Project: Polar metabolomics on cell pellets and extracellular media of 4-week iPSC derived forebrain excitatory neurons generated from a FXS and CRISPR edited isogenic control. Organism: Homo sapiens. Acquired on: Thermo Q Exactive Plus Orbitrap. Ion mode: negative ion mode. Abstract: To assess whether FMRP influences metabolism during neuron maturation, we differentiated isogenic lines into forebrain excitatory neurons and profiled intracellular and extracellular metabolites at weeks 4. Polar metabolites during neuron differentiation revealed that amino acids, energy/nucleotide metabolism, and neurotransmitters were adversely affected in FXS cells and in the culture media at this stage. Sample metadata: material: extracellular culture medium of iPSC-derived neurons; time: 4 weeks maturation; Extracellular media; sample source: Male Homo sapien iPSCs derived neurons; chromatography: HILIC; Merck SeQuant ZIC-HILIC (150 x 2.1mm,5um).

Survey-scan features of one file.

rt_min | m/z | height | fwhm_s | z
6.68 | 119.049 | 2.4e5 | 13 | -
6.68 | 114.064 | 2.1e5 | 10 | -
6.68 | 406.108 | 1.2e5 | 13 | -
6.68 | 181.063 | 1.1e5 | 9 | -
6.68 | 400.100 | 1.1e5 | 10 | -
6.68 | 238.025 | 9.5e4 | 11 | -
6.68 | 608.162 | 9.4e4 | 14 | 1
6.68 | 312.173 | 8.7e4 | 40 | -
6.70 | 265.045 | 4.6e5 | 13 | -
6.70 | 154.061 | 4.5e5 | 31 | -
6.70 | 421.079 | 1.2e5 | 15 | 1
6.70 | 107.049 | 1.0e5 | 18 | -
6.70 | 187.108 | 9.8e4 | 9 | -
6.70 | 146.965 | 8.9e4 | 20 | -
6.70 | 586.180 | 3.6e5 | 9 | -
6.70 | 389.143 | 2.2e5 | 10 | -
6.70 | 361.141 | 1.5e5 | 7 | -
6.70 | 336.899 | 1.3e5 | 16 | 1
6.70 | 522.184 | 1.2e5 | 11 | -
6.70 | 594.212 | 9.9e4 | 13 | 1
6.72 | 95.024 | 8.3e5 | 29 | -
6.72 | 186.086 | 7.9e5 | 13 | -
6.72 | 112.039 | 7.1e5 | 69 | -
6.72 | 111.055 | 6.4e5 | 30 | -
6.72 | 399.097 | 5.3e5 | 10 | -
6.72 | 405.105 | 5.0e5 | 14 | -
6.72 | 114.019 | 3.9e5 | 11 | -
6.72 | 196.062 | 3.5e5 | 21 | -
6.72 | 150.030 | 3.3e5 | 13 | -
6.72 | 160.062 | 2.8e5 | 13 | -
6.72 | 140.046 | 2.7e5 | 11 | -
6.72 | 110.043 | 2.2e5 | 29 | -
6.72 | 297.153 | 1.9e5 | 41 | -
6.72 | 212.057 | 1.8e5 | 13 | -
6.72 | 98.035 | 1.8e5 | 13 | -
6.72 | 79.029 | 1.7e5 | 10 | -
6.72 | 141.066 | 1.5e5 | 27 | -
6.72 | 153.030 | 1.4e5 | 26 | -
6.72 | 184.007 | 1.3e5 | 21 | -
6.72 | 72.008 | 1.3e5 | 41 | -
6.72 | 440.148 | 1.2e5 | 13 | 1
6.72 | 94.040 | 1.2e5 | 11 | -
6.72 | 423.158 | 1.1e5 | 13 | -
6.72 | 168.041 | 1.1e5 | 10 | -
6.72 | 406.903 | 1.0e5 | 10 | -
6.72 | 392.159 | 9.9e4 | 13 | -
6.72 | 164.057 | 9.7e4 | 6 | -
6.72 | 259.130 | 9.7e4 | 13 | -
6.72 | 362.018 | 8.8e4 | 11 | 1
6.72 | 168.077 | 8.5e4 | 14 | -
6.75 | 170.996 | 4.5e5 | 33 | -
6.75 | 180.057 | 2.0e5 | 10 | -
6.75 | 251.106 | 1.1e5 | 13 | -
6.75 | 432.010 | 1.1e5 | 13 | 1
6.75 | 587.184 | 1.1e5 | 10 | 1
6.77 | 283.069 | 2.6e5 | 11 | -
6.77 | 150.055 | 1.6e5 | 20 | -
6.77 | 134.060 | 1.6e5 | 14 | -
6.77 | 114.095 | 1.2e5 | 6 | -
6.77 | 195.067 | 1.0e5 | 10 | -
6.77 | 164.065 | 1.0e5 | 11 | -
6.79 | 253.086 | 2.5e5 | 13 | 1
6.79 | 218.022 | 1.1e5 | 20 | -
6.79 | 123.044 | 1.0e5 | 41 | -
6.79 | 186.067 | 9.8e4 | 23 | -
6.79 | 121.059 | 9.6e4 | 19 | -
6.82 | 144.056 | 6.6e5 | 27 | -
6.82 | 213.089 | 4.6e5 | 26 | -
6.82 | 119.024 | 4.5e5 | 27 | -
6.82 | 214.073 | 3.8e5 | 26 | -
6.82 | 225.089 | 3.6e5 | 14 | -
6.82 | 228.089 | 3.4e5 | 13 | -
6.82 | 133.059 | 3.2e5 | 14 | -
6.82 | 200.094 | 3.1e5 | 27 | -
6.82 | 108.038 | 3.0e5 | 14 | -
6.82 | 191.093 | 2.7e5 | 14 | -
6.82 | 142.040 | 2.6e5 | 26 | -
6.82 | 211.073 | 2.4e5 | 11 | -
6.82 | 203.093 | 2.4e5 | 27 | -
6.82 | 205.073 | 2.2e5 | 14 | -
6.82 | 148.062 | 1.9e5 | 11 | -
6.82 | 182.047 | 1.8e5 | 24 | -
6.82 | 172.070 | 1.8e5 | 11 | -
6.82 | 176.057 | 1.7e5 | 20 | -
6.82 | 180.077 | 1.7e5 | 7 | -
6.82 | 170.046 | 1.6e5 | 11 | -
6.82 | 224.094 | 1.6e5 | 10 | -
6.82 | 227.105 | 1.5e5 | 10 | -
6.82 | 230.068 | 1.3e5 | 13 | -
6.82 | 187.073 | 1.2e5 | 11 | -
6.82 | 226.110 | 1.2e5 | 10 | -
6.82 | 197.083 | 1.1e5 | 13 | -
6.82 | 116.075 | 1.1e5 | 13 | -
6.82 | 217.091 | 1.1e5 | 23 | -
6.82 | 181.051 | 1.1e5 | 9 | -
6.82 | 123.030 | 1.1e5 | 6 | -
6.82 | 188.082 | 9.5e4 | 17 | -
6.82 | 305.136 | 9.3e4 | 14 | -
6.82 | 222.078 | 9.3e4 | 11 | -
6.82 | 214.109 | 9.0e4 | 11 | -
6.82 | 122.054 | 8.8e4 | 7 | -
6.82 | 126.055 | 8.6e4 | 39 | -
6.84 | 135.044 | 5.1e5 | 37 | -
6.84 | 185.083 | 3.3e5 | 14 | -
6.84 | 212.094 | 2.7e5 | 14 | -
6.84 | 117.020 | 2.6e5 | 6 | -
6.84 | 158.035 | 2.0e5 | 13 | -
6.84 | 143.036 | 1.7e5 | 13 | -
6.84 | 172.051 | 1.7e5 | 13 | -
6.84 | 188.094 | 1.6e5 | 14 | -
6.84 | 217.073 | 1.4e5 | 13 | -
6.84 | 108.044 | 1.4e5 | 30 | -
6.84 | 219.088 | 1.4e5 | 26 | -
6.84 | 144.019 | 1.0e5 | 11 | -
6.84 | 106.048 | 9.9e4 | 14 | -
6.84 | 160.070 | 9.5e4 | 6 | -
6.84 | 141.020 | 9.3e4 | 9 | -
6.86 | 242.041 | 2.7e5 | 22 | -
6.86 | 217.084 | 1.1e5 | 13 | -
6.86 | 271.095 | 9.3e4 | 36 | -
6.86 | 174.041 | 8.9e4 | 7 | -
6.89 | 308.013 | 1.4e5 | 10 | -
6.89 | 135.970 | 9.8e4 | 29 | -
6.89 | 155.946 | 9.0e4 | 9 | -
6.91 | 203.082 | 3.0e5 | 11 | -
6.94 | 154.946 | 7.2e5 | 71 | -
6.94 | 171.040 | 1.1e5 | 13 | -
6.94 | 116.075 | 8.7e4 | 6 | -
6.94 | 227.069 | 8.5e4 | 27 | -
6.96 | 147.067 | 8.3e5 | 27 | -
6.96 | 175.062 | 8.3e5 | 26 | -
6.96 | 93.008 | 7.9e5 | 14 | -
6.96 | 138.066 | 6.0e5 | 14 | -
6.96 | 177.077 | 5.9e5 | 11 | -
6.96 | 202.073 | 5.4e5 | 26 | -
6.96 | 161.046 | 5.3e5 | 27 | -
6.96 | 173.046 | 5.2e5 | 27 | -
6.96 | 146.035 | 5.0e5 | 27 | -
6.96 | 190.073 | 4.2e5 | 26 | -
6.96 | 96.055 | 4.1e5 | 27 | -
6.96 | 76.003 | 4.0e5 | 14 | -
6.96 | 152.046 | 3.9e5 | 27 | -
6.96 | 134.071 | 3.8e5 | 27 | -
6.96 | 164.046 | 3.7e5 | 27 | -
6.96 | 138.030 | 3.7e5 | 13 | -
6.96 | 117.020 | 3.1e5 | 6 | -
6.96 | 165.077 | 3.0e5 | 27 | -
6.96 | 147.030 | 2.5e5 | 11 | -
6.96 | 159.030 | 2.4e5 | 26 | -
6.96 | 115.014 | 2.3e5 | 11 | -
6.96 | 155.035 | 2.3e5 | 26 | -
6.96 | 135.019 | 2.1e5 | 13 | -
6.96 | 162.078 | 2.1e5 | 27 | -
6.96 | 137.046 | 2.0e5 | 13 | -
6.96 | 199.073 | 1.9e5 | 11 | -
6.96 | 151.061 | 1.9e5 | 31 | -
6.96 | 162.030 | 1.7e5 | 26 | -
6.96 | 76.987 | 1.6e5 | 14 | -
6.96 | 149.035 | 1.5e5 | 11 | -
6.96 | 100.003 | 1.4e5 | 29 | -
6.96 | 207.088 | 1.4e5 | 11 | -
6.96 | 201.089 | 1.4e5 | 24 | -
6.96 | 125.071 | 1.4e5 | 29 | -
6.96 | 119.035 | 1.3e5 | 10 | -
6.96 | 84.019 | 1.3e5 | 6 | -
6.96 | 141.030 | 1.3e5 | 14 | -
6.96 | 187.073 | 1.3e5 | 6 | -
6.96 | 192.077 | 1.2e5 | 20 | -
6.96 | 126.019 | 1.2e5 | 30 | -
6.96 | 152.082 | 1.2e5 | 10 | -
6.96 | 137.071 | 1.1e5 | 37 | -
6.96 | 149.082 | 1.1e5 | 24 | -
6.96 | 194.939 | 1.1e5 | 9 | -
6.96 | 139.014 | 9.5e4 | 7 | -
6.96 | 108.032 | 9.4e4 | 20 | -
6.96 | 174.041 | 8.9e4 | 6 | -
6.96 | 216.052 | 8.6e4 | 6 | -
6.96 | 168.077 | 8.6e4 | 10 | -
6.96 | 112.003 | 8.6e4 | 6 | -
6.98 | 162.066 | 7.5e5 | 27 | -
6.98 | 189.078 | 6.9e5 | 27 | -
6.98 | 149.046 | 6.5e5 | 13 | -
6.98 | 198.078 | 5.9e5 | 26 | 1
6.98 | 146.071 | 5.4e5 | 27 | -
6.98 | 210.078 | 3.9e5 | 11 | -
6.98 | 201.078 | 3.7e5 | 13 | -
6.98 | 119.060 | 3.0e5 | 26 | -
6.98 | 156.056 | 2.8e5 | 9 | -
6.98 | 158.072 | 2.5e5 | 26 | -
6.98 | 255.100 | 2.3e5 | 10 | -
6.98 | 176.082 | 1.8e5 | 11 | -
6.98 | 118.050 | 1.6e5 | 47 | -
6.98 | 215.093 | 1.6e5 | 24 | -
6.98 | 158.054 | 1.5e5 | 11 | -
6.98 | 95.060 | 1.4e5 | 30 | -
6.98 | 218.104 | 1.4e5 | 11 | -
6.98 | 228.932 | 1.3e5 | 15 | -
6.98 | 212.057 | 1.3e5 | 10 | -
6.98 | 197.083 | 1.1e5 | 10 | -
6.98 | 222.098 | 1.1e5 | 9 | -
